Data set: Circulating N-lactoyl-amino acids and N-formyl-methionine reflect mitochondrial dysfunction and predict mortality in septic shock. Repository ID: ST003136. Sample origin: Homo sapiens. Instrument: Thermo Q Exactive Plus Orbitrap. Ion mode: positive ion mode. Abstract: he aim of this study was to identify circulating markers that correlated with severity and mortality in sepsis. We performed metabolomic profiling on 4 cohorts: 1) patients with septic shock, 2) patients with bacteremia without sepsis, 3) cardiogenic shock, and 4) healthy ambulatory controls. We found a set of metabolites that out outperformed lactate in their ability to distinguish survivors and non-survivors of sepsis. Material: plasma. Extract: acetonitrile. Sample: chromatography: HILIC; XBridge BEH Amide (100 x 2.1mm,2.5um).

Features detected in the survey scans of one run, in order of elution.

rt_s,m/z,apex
645,234.918,3.6e4
646,261.088,3.3e4
647,142.939,3.5e4
653,164.921,3.5e4
660,119.082,3.3e4
667,236.899,6.9e4
671,142.948,8.0e5
671,340.884,6.8e4
676,298.903,6.9e4
677,220.925,3.4e5
686,114.066,2.9e5
686,87.046,3.4e4
698,300.892,1.2e5
698,240.990,4.7e4
698,124.938,3.8e4
706,114.066,2.8e5
706,89.035,1.3e5
718,114.066,2.6e5
724,116.071,6.1e5
724,154.061,4.1e4
729,87.046,3.3e4
731,346.020,5.7e4
732,114.066,2.5e5
732,168.096,8.6e4
740,142.948,6.1e5
744,188.176,4.3e4
750,142.948,5.8e5
757,215.016,3.3e5
757,214.032,1.5e5
760,114.066,2.5e5
773,114.066,2.4e5
781,203.053,1.1e5
786,288.196,5.1e4
786,209.073,4.1e4
802,114.066,2.4e5
802,198.097,4.1e4
803,210.061,4.8e4
804,214.090,2.9e5
804,198.944,2.8e5
804,118.050,5.8e4
